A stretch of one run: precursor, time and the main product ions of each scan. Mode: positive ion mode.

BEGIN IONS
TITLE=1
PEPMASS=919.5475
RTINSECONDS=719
266.1288 8
279.1910 10
348.1351 7
365.1281 8
415.1735 7
472.2486 9
527.3011 14
531.2212 7
538.2451 7
539.2545 12
543.3053 16
559.2403 8
579.2817 7
591.2559 12
593.2592 7
603.3329 24
604.3342 18
605.3370 8
606.3323 7
637.3059 9
663.3486 8
663.4045 7
664.3593 7
694.3638 9
915.5988 20
916.6027 17
917.5732 26
919.5532 100
END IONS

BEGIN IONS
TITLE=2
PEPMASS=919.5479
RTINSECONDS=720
146.1206 22
337.2176 13
464.2960 12
492.2160 12
507.3323 12
521.2381 15
525.2603 12
543.3254 31
544.3124 14
565.2339 13
579.2542 20
591.2664 12
592.2539 15
603.3309 30
604.3370 12
621.2473 13
622.3047 12
637.2992 27
638.3065 35
639.2921 18
694.3461 12
749.4133 20
859.5690 12
915.5968 37
915.6781 12
916.6063 44
917.5858 46
919.5543 100
END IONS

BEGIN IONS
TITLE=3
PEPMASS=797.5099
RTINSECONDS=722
104.1073 6
132.1041 6
146.1174 15
184.0777 11
194.1177 8
203.1788 6
217.1410 8
261.1714 8
382.2242 7
428.2141 9
453.2549 8
454.2526 6
506.3146 6
519.3030 6
775.5026 8
794.6511 6
794.8335 7
795.4447 6
795.5785 9
795.6337 11
795.7254 6
797.5139 100
END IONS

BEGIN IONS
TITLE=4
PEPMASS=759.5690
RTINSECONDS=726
118.1268 3
146.1178 2
174.1436 3
184.0746 3
191.1030 2
201.1283 4
236.1505 3
253.0641 2
305.1291 2
346.1821 2
364.1829 3
489.2412 2
500.4011 4
518.3180 2
535.3237 7
536.3235 4
536.4479 2
547.2820 3
647.4505 25
648.4494 5
649.4531 2
755.4855 2
755.5663 4
756.5472 3
757.3851 3
757.5720 2
757.6353 3
759.5757 100
END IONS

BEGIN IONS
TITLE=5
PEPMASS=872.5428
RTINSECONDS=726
122.0980 4
281.1653 7
310.1773 8
326.1707 7
344.1901 11
345.1923 9
354.1674 6
372.1810 16
390.1889 13
486.2819 8
515.2485 18
537.6104 6
593.2703 6
640.4066 8
641.4048 6
752.4946 7
754.5222 6
792.5790 5
793.5688 4
812.5289 25
813.5485 13
814.5325 6
868.7290 7
868.8030 6
869.5817 8
870.5718 8
870.6149 6
872.5513 100
END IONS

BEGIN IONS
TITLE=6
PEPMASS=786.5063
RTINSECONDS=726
241.1914 5
254.1510 7
255.1397 7
272.1711 6
282.1529 5
300.1614 15
305.1534 9
308.2536 6
319.1657 6
328.1558 12
346.1682 11
347.1688 9
364.1851 6
424.2804 6
529.3989 6
531.3026 6
554.3418 9
604.5332 6
614.3668 8
666.4581 9
675.3857 6
705.6066 6
726.4833 26
727.4934 7
728.5184 7
783.6923 7
784.6196 11
786.5118 100
END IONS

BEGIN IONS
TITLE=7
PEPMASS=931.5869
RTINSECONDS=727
503.2419 18
504.2461 6
520.2435 6
521.2524 14
534.2220 5
564.2739 4
565.2443 40
566.2448 20
566.2779 9
566.2859 9
567.2440 6
567.2948 7
579.2655 7
593.2744 41
594.2786 25
595.2793 5
606.2435 13
607.2535 28
608.2555 14
653.2943 31
654.3018 17
799.5481 12
800.5473 7
843.5402 8
885.5496 16
886.5496 12
929.6057 8
931.5926 100
END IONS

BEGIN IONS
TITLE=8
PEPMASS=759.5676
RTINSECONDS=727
95.0895 3
100.1115 3
101.0867 3
132.0642 3
146.1177 4
161.1205 2
210.1182 3
236.1431 4
239.1713 3
245.1284 3
254.0782 2
300.1590 2
423.1985 4
453.2993 3
500.3971 4
501.7712 3
517.3134 5
535.3267 4
536.3307 7
537.3267 4
553.4245 3
564.5523 3
647.4498 23
648.4515 8
757.5739 3
757.6439 6
757.7126 3
759.5756 100
END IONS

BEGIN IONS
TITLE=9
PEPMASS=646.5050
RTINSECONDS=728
103.0416 20
118.0477 33
140.1066 29
141.0952 22
158.1183 60
158.1641 21
186.1481 30
257.8076 23
260.1194 21
292.2285 30
302.1353 20
311.2248 44
347.2411 29
369.1996 27
374.2600 40
375.2853 30
388.2199 35
389.2299 24
390.2591 85
391.2726 38
392.2351 21
392.2769 71
410.2852 58
628.5007 32
643.4330 25
643.4684 28
643.5971 39
646.5037 100
END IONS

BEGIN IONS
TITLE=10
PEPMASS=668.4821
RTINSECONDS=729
112.0759 4
228.1725 4
293.1577 5
308.1443 6
320.2230 4
324.2312 4
386.2262 4
396.2517 12
397.2569 4
414.2600 29
415.2736 9
416.2497 4
417.2463 6
430.3729 4
562.7195 4
593.2368 6
594.2269 4
610.4532 4
621.2245 7
650.4869 5
651.4636 5
653.2565 4
654.2609 4
665.4492 5
665.5435 5
666.5548 4
666.6031 4
668.4830 100
END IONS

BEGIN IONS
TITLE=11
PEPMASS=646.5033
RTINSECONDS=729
121.1044 13
140.1057 16
158.1168 42
186.1486 17
189.1250 34
204.1629 24
207.1418 13
228.1602 14
243.1243 13
286.8091 13
311.2224 35
346.2246 17
346.2641 15
370.2094 12
374.2695 27
375.2801 21
388.2322 45
389.2343 19
390.2640 27
391.2614 14
392.2808 35
393.2876 29
410.2872 24
481.2600 13
628.4916 17
629.5016 14
644.4557 18
646.5090 100
END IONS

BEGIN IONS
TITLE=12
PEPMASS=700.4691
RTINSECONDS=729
165.0557 8
191.1069 7
198.1506 8
228.1410 6
246.1474 11
247.1580 8
256.1297 6
261.1099 9
262.2509 12
292.1524 13
302.1373 8
320.1462 29
320.1900 7
388.2077 6
416.1991 13
418.3933 6
526.5159 7
528.3289 7
529.3382 6
602.5197 6
640.4480 34
665.4775 7
680.5282 10
697.4690 10
697.6140 7
698.5249 11
698.6768 6
700.4689 100
END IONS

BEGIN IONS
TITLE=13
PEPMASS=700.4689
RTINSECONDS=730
150.1322 6
219.1021 5
228.1385 9
239.1387 5
246.1507 7
256.1324 7
261.1096 5
262.2528 4
274.1446 12
284.1252 5
292.1584 7
293.1516 6
302.1371 8
303.1431 5
320.1487 31
321.1511 12
364.1747 4
416.2062 13
528.3304 20
529.3252 5
588.3492 8
589.3627 6
640.4548 23
641.4504 16
691.5613 4
697.4922 7
698.5244 9
700.4758 100
END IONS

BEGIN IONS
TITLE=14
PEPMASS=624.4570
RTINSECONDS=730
146.1187 6
147.1209 6
169.1288 6
186.1461 9
209.0787 6
253.1644 10
254.1693 5
262.2492 8
311.2899 6
315.1866 5
338.3411 7
340.3533 5
341.2054 7
343.2221 5
368.1675 6
374.2672 100
375.2697 14
376.2799 4
431.3228 6
486.3632 8
496.1645 6
604.5920 7
621.3777 7
621.4355 6
622.4387 7
622.4727 7
622.5459 5
624.4649 32
END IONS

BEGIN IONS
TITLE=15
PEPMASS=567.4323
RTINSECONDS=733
121.0607 8
133.0651 7
133.0941 6
145.0992 5
157.1011 6
173.1241 11
175.1526 7
197.1418 7
203.1460 15
218.1141 10
270.1110 8
274.2321 8
295.2009 5
313.2098 5
349.2413 11
362.2876 8
455.2046 9
474.3565 7
475.2658 7
485.1817 7
490.1527 5
548.5754 5
564.5990 6
565.3259 5
565.4011 13
565.4711 9
565.6724 8
567.4366 100
END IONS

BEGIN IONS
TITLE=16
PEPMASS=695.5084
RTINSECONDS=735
149.0968 37
201.1225 33
228.1394 26
246.1499 25
256.1316 74
274.1408 60
284.1330 47
292.1531 45
302.1403 70
320.1478 100
414.2644 49
415.2601 25
416.2091 33
445.2505 26
501.3141 40
506.3453 54
507.3459 29
528.3348 32
535.2624 28
588.3409 50
619.4716 31
640.4556 38
691.4588 27
691.5151 31
692.4713 45
692.5182 54
693.4828 36
695.5060 86
END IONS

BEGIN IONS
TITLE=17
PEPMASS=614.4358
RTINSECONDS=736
109.1020 13
121.0716 9
129.0530 11
130.0853 9
136.1218 8
159.1171 12
161.1278 9
188.1020 10
201.1623 13
206.1497 8
207.2048 7
215.1407 7
311.2544 28
346.2398 11
369.2054 9
372.1861 8
373.0794 8
390.1864 14
390.2493 9
391.1879 20
502.3154 25
503.3120 17
504.3179 10
558.3873 11
611.3159 11
611.5370 8
612.4720 12
614.4382 100
END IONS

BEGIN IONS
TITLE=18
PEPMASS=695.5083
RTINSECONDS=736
171.1142 31
204.1387 46
229.1235 36
230.1526 38
246.1495 39
256.1336 77
274.1440 57
292.1546 50
293.1556 39
320.1486 84
376.2079 32
388.2185 28
396.2691 35
414.2617 55
415.2688 45
445.2619 36
506.3515 33
528.3280 60
535.2804 43
588.3503 100
636.4825 28
640.4485 50
691.5005 35
692.4479 44
692.5161 53
693.4687 82
693.6154 33
695.5031 82
END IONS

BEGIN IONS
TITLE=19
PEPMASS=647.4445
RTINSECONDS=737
64.0636 3
93.0678 5
97.0093 4
119.0831 3
174.1383 3
179.0727 4
252.2676 3
280.2623 3
345.2203 3
358.2063 3
374.2687 10
375.2722 5
388.2264 9
389.2357 4
390.2680 7
396.2274 7
397.2295 3
398.2231 3
405.1939 6
423.1943 13
424.2015 3
535.3204 37
536.3245 8
586.4890 3
644.4727 5
645.4737 4
645.4918 6
647.4507 100
END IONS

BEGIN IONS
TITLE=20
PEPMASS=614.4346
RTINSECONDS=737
142.1057 2
161.1379 3
164.1143 3
169.1202 2
189.1647 2
204.1332 3
266.2451 2
285.2181 2
304.2684 2
328.2800 3
334.1253 4
360.2575 4
361.2590 4
372.1794 3
381.2061 2
390.1879 13
391.1889 4
392.1936 3
428.2798 2
502.3128 26
503.3132 7
565.4232 2
611.3051 3
611.4269 5
612.4349 3
612.4666 4
612.5256 3
614.4415 100
END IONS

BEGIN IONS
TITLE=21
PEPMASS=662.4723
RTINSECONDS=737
96.0772 8
112.0402 8
121.1001 12
140.1091 15
158.1156 14
211.2121 9
239.1500 42
240.1543 10
247.1863 9
263.1267 6
263.1518 7
287.1597 9
289.2030 6
338.3007 7
360.2505 100
361.2559 27
362.2640 9
396.2273 12
408.2697 6
628.4534 8
641.6057 6
659.3439 6
659.5768 9
660.1172 8
660.4132 6
660.4626 8
660.5052 19
662.4759 70
END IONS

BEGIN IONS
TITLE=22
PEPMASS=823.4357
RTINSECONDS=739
146.1169 9
165.1326 9
184.0719 19
213.1406 6
227.1935 5
271.1728 11
428.3706 6
460.1849 5
461.2259 6
472.1545 6
533.2630 6
534.2625 7
535.2709 100
536.2756 29
537.2773 12
539.2535 5
540.2645 9
614.4516 7
682.7871 6
716.4467 5
733.6529 5
757.4922 5
803.6565 5
806.4328 6
820.4015 8
820.5392 8
821.5920 10
823.4436 91
END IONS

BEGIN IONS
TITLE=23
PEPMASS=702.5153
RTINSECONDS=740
158.0915 9
158.1163 6
172.1383 6
179.0694 6
228.1317 14
238.1259 6
256.1383 8
269.2063 9
270.1742 6
320.1450 8
321.2408 8
374.2695 11
375.1860 12
396.2210 7
419.2553 6
446.3540 10
459.3183 19
529.3632 6
551.2728 7
588.3486 8
590.3785 8
600.4587 6
646.4802 7
698.6501 9
699.4919 6
700.4695 55
700.6497 7
702.5208 100
END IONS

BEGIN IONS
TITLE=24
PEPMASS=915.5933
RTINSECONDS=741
265.1229 10
325.1476 10
347.1232 11
531.2456 13
532.2395 13
560.2654 14
565.2631 11
577.2805 42
578.2814 36
579.2581 13
591.2628 43
592.2609 42
593.2400 11
603.3284 12
606.2454 11
621.2743 20
622.3248 11
636.2907 21
637.2982 42
638.3081 38
639.2725 29
640.3309 14
641.2908 12
663.3499 22
855.6082 15
859.5577 11
912.5839 13
915.5990 100
END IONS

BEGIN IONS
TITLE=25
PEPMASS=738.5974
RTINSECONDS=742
146.1165 30
163.0771 24
179.0660 7
181.0485 17
191.0729 10
207.0686 8
210.0806 7
213.1183 6
225.0776 8
235.0571 13
236.0687 8
253.0718 100
254.0702 18
271.0817 24
312.1925 6
383.1995 32
396.2283 10
399.2298 6
474.3638 13
495.3369 15
496.3440 7
608.4634 8
721.6103 7
734.5129 9
734.5950 8
735.5004 18
735.6630 14
736.6570 17
END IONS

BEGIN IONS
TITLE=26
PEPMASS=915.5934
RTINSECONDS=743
265.1239 17
266.1265 11
279.1925 14
325.1451 12
507.3414 8
521.2451 9
531.2442 11
532.2343 11
532.2811 10
543.3087 25
549.2468 11
553.2793 8
577.2783 27
578.2812 14
591.2613 51
592.2661 23
603.3287 18
604.3275 8
621.2824 22
636.3099 8
637.2936 28
638.3099 8
639.2730 21
663.3524 14
742.4534 8
854.5558 13
911.5694 10
915.6019 100
END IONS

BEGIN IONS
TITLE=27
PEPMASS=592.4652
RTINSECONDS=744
158.1204 7
159.1182 7
194.2090 8
214.1385 9
218.1172 72
219.1162 11
226.1534 9
244.2059 8
296.1811 9
311.2903 7
312.1512 12
313.1591 10
314.2078 7
340.3580 8
419.2732 5
479.2831 6
497.2715 5
574.4551 11
589.3940 16
589.4470 10
590.4186 10
590.5223 8
592.4680 100
END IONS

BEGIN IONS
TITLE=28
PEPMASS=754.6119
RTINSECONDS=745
163.0797 15
181.0493 65
207.0621 12
209.0821 19
227.1974 21
236.0617 14
253.0699 67
254.0724 19
255.0865 15
271.0826 57
282.2099 15
335.2494 18
383.2037 43
495.3310 72
496.3342 24
517.2992 24
533.0590 16
535.3207 45
607.4548 27
608.4539 15
647.2269 16
647.4495 100
648.4614 18
709.3745 15
712.3722 14
738.6069 14
750.6918 30
752.6165 16
END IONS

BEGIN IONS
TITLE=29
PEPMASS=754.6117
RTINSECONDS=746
163.0761 18
181.0492 44
191.0655 20
192.0750 13
207.0713 22
209.0750 21
227.2012 24
235.0601 41
253.0698 22
254.0706 19
271.0801 29
383.2034 37
385.1959 13
423.1929 13
474.2709 13
488.4060 14
495.3302 56
496.3236 18
535.3207 73
536.3282 15
607.4587 16
647.4470 100
711.3868 19
737.5869 18
751.6138 15
752.4983 17
752.5429 14
752.5831 18
END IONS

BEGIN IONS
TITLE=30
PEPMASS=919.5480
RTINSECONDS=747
223.1119 8
265.1219 77
266.1244 18
279.1927 82
280.1966 21
283.1326 8
287.1057 10
347.1254 20
348.1262 9
407.1465 9
411.2483 13
471.2679 23
472.2757 9
543.3065 17
577.2767 6
578.2794 6
591.2585 9
603.3301 59
604.3322 19
621.2731 6
637.2977 12
663.3436 7
664.3484 6
860.5439 7
915.6010 10
916.6030 11
917.5844 11
919.5536 100
END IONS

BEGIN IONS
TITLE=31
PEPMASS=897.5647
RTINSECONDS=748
109.0976 7
145.0591 5
161.1347 5
207.1765 5
222.0978 10
237.1299 10
247.1086 6
265.1219 100
266.1274 11
267.1266 7
318.1097 5
325.1389 26
326.1488 7
348.1820 9
422.3603 5
563.2802 7
581.3535 6
607.2557 5
623.2410 8
623.2596 9
624.2520 5
625.2610 15
839.5608 6
840.5345 6
840.5720 6
893.5109 5
895.5950 5
897.5692 9
END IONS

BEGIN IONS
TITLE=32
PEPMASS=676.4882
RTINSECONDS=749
131.0707 7
132.1052 8
147.1131 7
157.1055 6
158.1164 8
173.1057 7
181.1465 8
186.1442 12
193.0329 8
214.1356 8
219.0528 7
265.0795 6
265.1459 8
278.1772 7
279.1711 11
305.2021 9
309.2157 8
374.2691 100
375.2724 35
398.2236 19
434.3199 10
660.5768 8
673.4404 11
673.5118 12
674.4382 8
674.4760 12
674.5273 14
676.4951 44
END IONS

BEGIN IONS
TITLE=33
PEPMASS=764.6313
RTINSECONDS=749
146.1186 9
236.1459 11
248.0249 6
275.1219 6
308.2848 6
309.2004 6
406.1974 5
482.3685 8
500.3903 23
518.3159 7
535.3190 6
536.3175 8
537.3292 5
542.7454 6
647.4421 6
648.4450 16
649.4653 16
650.4559 8
705.5172 7
706.5410 6
759.6002 6
760.5786 100
761.4899 5
761.5801 36
762.2144 4
762.4973 6
762.6002 27
764.6424 26
END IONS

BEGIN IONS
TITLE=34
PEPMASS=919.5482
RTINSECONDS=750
261.1846 8
265.1232 13
266.1216 14
279.1944 23
283.1244 10
347.1201 16
407.1435 8
411.2492 8
471.2726 23
472.2767 10
578.2949 7
589.2435 7
591.2527 15
592.2695 12
603.3235 13
604.3472 7
621.2770 11
623.2728 9
637.3051 7
639.2811 7
640.2813 7
663.3460 7
859.5167 8
860.5465 7
915.5984 16
916.6057 21
917.5841 30
919.5529 100
END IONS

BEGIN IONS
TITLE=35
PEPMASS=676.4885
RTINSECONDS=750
121.0963 9
123.0404 3
123.0792 6
140.1082 5
141.0893 4
169.1217 4
186.1498 4
187.1323 5
205.1089 3
253.1665 18
254.1719 4
270.1796 4
286.1561 4
374.2690 100
374.3460 3
375.2708 24
376.2736 7
392.2724 4
396.2303 6
495.3405 4
661.5946 3
673.4485 4
673.5212 4
674.4494 3
674.5239 8
676.4933 48
END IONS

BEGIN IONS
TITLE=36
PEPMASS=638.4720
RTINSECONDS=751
127.8921 8
137.0964 8
156.0585 7
158.1177 13
159.0983 9
159.1176 7
239.1484 19
240.1549 12
243.1814 8
245.1907 7
264.2677 6
286.2369 8
293.1782 12
294.1749 8
296.1893 6
338.2661 12
360.2522 100
361.2578 10
374.2757 8
382.1967 7
396.2667 14
412.6852 10
617.5231 6
618.6249 7
635.5001 11
636.4627 14
636.5088 14
638.4771 43
END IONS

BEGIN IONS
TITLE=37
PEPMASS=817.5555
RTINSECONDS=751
93.0678 3
135.1168 5
277.1004 3
305.1026 4
323.1078 6
324.1179 4
364.2513 3
375.2805 4
465.2308 4
466.2300 3
477.2633 3
482.4480 3
503.2581 4
537.2416 3
538.2551 35
539.2630 76
539.4252 3
540.1906 4
540.2689 22
541.2663 8
601.4006 5
644.2003 3
706.4664 3
759.4952 3
814.6773 4
814.7847 3
815.5640 3
817.5635 100
END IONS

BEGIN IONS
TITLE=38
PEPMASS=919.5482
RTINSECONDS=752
237.1264 9
265.1218 25
279.1963 42
321.2086 8
347.1264 14
411.2526 14
425.1617 13
471.2693 21
472.2722 18
487.2342 9
543.3128 8
579.2592 14
589.2498 11
591.2606 10
592.2617 12
603.3209 17
621.2703 14
622.2622 8
623.2455 13
637.2958 13
637.3737 9
638.2920 13
639.2782 16
663.3572 9
915.6007 22
916.6108 42
917.6001 40
919.5540 100
END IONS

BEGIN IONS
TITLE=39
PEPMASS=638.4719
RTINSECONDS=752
121.1015 15
151.0279 9
158.1156 14
165.0968 9
181.1614 12
184.0574 7
221.0815 12
239.1490 42
283.2887 8
288.1886 8
291.1911 8
296.1808 10
348.2868 9
360.2535 100
361.2586 31
362.2599 10
397.2772 10
555.4874 9
580.4667 10
583.4854 7
595.3072 8
618.6040 7
624.5497 12
634.5516 7
635.4434 8
635.5233 11
636.5436 12
638.4800 43
END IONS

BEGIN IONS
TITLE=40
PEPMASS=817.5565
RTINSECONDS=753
146.1169 3
259.0978 5
265.1056 4
283.1182 5
296.1675 3
305.1042 4
323.1137 11
324.1099 3
445.2593 3
538.2568 46
539.2643 96
540.2685 29
540.3603 3
541.2675 8
594.3989 5
601.3970 3
603.4128 4
662.5392 5
706.5234 4
707.5344 4
756.5560 3
759.4929 7
760.5057 3
813.5693 3
814.5541 5
815.5239 4
815.6304 4
817.5613 100
END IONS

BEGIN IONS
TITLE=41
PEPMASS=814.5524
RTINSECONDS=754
157.0804 4
213.0856 4
236.1801 5
249.1123 4
259.0954 4
277.1057 4
279.1780 5
287.0977 11
305.1007 7
306.1320 6
323.1133 9
436.2688 4
538.2598 38
539.2652 100
540.2681 43
541.2732 8
590.3004 5
699.5148 7
700.4721 5
701.4368 4
706.5267 6
738.5200 4
753.5395 6
755.5355 5
757.5364 8
759.5031 9
812.6455 5
814.5520 19
END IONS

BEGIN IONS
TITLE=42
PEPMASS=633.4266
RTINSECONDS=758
109.1039 9
137.0562 9
207.1045 10
256.2097 9
277.1496 7
284.7043 9
360.2500 6
377.2415 7
404.1107 7
409.1879 6
411.2020 8
521.3001 24
523.3264 12
524.3176 12
631.4484 30
631.5096 9
631.6069 7
633.4330 100
END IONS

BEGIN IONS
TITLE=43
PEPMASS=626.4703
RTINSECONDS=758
93.0695 7
117.0504 6
119.0839 6
140.1256 6
154.1206 8
197.0713 9
225.1374 9
235.1732 9
239.1467 10
241.0757 7
253.1673 10
311.2964 12
324.2850 6
340.3552 10
346.2375 11
368.1970 100
369.2001 28
370.1948 46
371.1975 16
374.2689 42
375.2708 19
425.2553 8
510.3288 6
623.4821 9
624.4355 30
624.4939 10
624.6249 10
626.4731 33
END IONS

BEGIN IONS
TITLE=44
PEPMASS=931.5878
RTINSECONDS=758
477.2614 3
503.2435 19
504.2480 8
520.2444 3
521.2527 12
522.2584 7
547.2372 5
565.2449 45
566.2491 21
567.2914 10
579.2595 3
593.2751 47
594.2808 21
595.2817 5
606.2505 8
607.2536 27
608.2563 8
653.2966 51
654.2991 20
655.2993 7
799.5522 8
800.5574 6
843.5391 4
844.5554 3
885.5543 15
886.5533 8
887.5507 3
931.5945 100
END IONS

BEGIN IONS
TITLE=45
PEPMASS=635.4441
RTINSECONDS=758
228.1588 8
239.1606 5
266.2547 6
353.2443 7
355.2007 6
361.2366 5
401.2161 4
409.1932 4
411.1973 7
521.3026 14
522.3148 8
523.3220 16
524.3273 8
525.3336 7
591.4312 9
618.6218 10
619.6163 4
632.4014 4
632.4493 4
632.4837 8
632.5219 8
632.6019 5
633.2325 7
633.4327 46
633.6010 6
635.4496 100
END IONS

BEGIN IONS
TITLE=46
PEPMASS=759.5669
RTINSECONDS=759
95.0842 7
142.1033 7
146.1188 13
166.1256 6
196.1024 6
236.1591 5
396.3499 7
424.2854 5
475.2771 6
483.3919 5
522.4424 5
535.3213 10
536.3262 9
600.5521 4
645.4396 5
647.3723 11
647.4589 17
648.4323 8
649.4506 5
700.4948 4
755.5427 6
756.5322 8
756.5917 12
756.7255 9
757.4435 6
757.4839 11
757.5654 9
759.5762 100
END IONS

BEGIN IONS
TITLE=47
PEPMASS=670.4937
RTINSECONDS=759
109.1019 7
154.1281 8
165.1273 10
198.1143 7
214.1439 6
253.2738 7
279.0915 7
360.2387 8
374.2660 9
380.1854 7
386.2411 9
414.2589 36
415.2683 11
416.2634 7
429.1980 8
449.2218 9
561.3421 6
563.3506 6
634.4142 7
642.4861 6
652.6000 6
666.5433 7
667.5226 6
668.4712 8
668.5520 10
668.6160 7
668.7727 6
670.4993 100
END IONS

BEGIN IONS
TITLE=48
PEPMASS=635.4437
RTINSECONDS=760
146.1215 3
244.1663 4
252.1579 3
264.2749 3
270.2052 3
338.3419 4
353.2354 4
356.2025 3
376.2592 5
382.2250 4
396.2207 3
409.1848 4
411.2060 5
500.4765 4
503.9173 4
521.3096 5
523.3240 10
524.3268 5
591.4357 4
632.3306 6
632.4922 4
633.4346 37
635.4518 100
END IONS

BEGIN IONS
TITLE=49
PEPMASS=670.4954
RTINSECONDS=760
123.1003 3
189.9510 3
243.1725 3
293.1530 3
294.1643 3
312.1861 4
312.3123 3
358.3134 3
374.2670 6
390.2549 4
396.2438 4
397.2564 4
397.2860 3
414.2644 50
415.2639 11
416.2623 3
449.2079 3
449.2929 4
561.3420 4
561.4037 4
568.4313 3
652.4969 6
667.4205 3
667.4873 4
668.4835 3
668.5400 3
668.6113 4
670.5033 100
END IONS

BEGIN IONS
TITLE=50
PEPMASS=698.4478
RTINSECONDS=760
105.0869 5
107.0877 4
109.1010 5
133.1024 6
137.0637 5
140.1050 5
145.0890 8
183.1364 5
186.0733 4
186.1465 4
197.0757 8
200.1652 7
243.1790 4
248.1376 9
282.1560 4
311.1664 4
328.2700 5
374.2729 7
396.2321 100
397.2355 21
398.2298 30
399.2337 24
414.2648 5
430.2564 6
694.4908 5
695.4377 5
696.5137 6
698.4572 60
END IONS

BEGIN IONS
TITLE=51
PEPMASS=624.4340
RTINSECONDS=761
105.0696 10
112.1142 7
123.0782 7
138.0958 7
187.0838 7
190.1166 6
222.0040 7
239.1530 9
311.2968 15
312.1670 8
340.3557 25
354.3397 7
366.3313 8
368.1991 100
369.2045 8
370.2010 37
371.2024 11
375.2769 10
398.2363 7
456.2714 7
495.2484 7
532.4121 7
554.3983 6
556.5110 7
621.3735 10
621.4067 10
622.4304 10
622.4598 13
END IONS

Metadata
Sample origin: Cyanobacteria
Mass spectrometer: maXis
Preparation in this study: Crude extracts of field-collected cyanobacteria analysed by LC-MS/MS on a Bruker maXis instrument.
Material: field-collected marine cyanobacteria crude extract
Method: maXis LC-MS/MS
Data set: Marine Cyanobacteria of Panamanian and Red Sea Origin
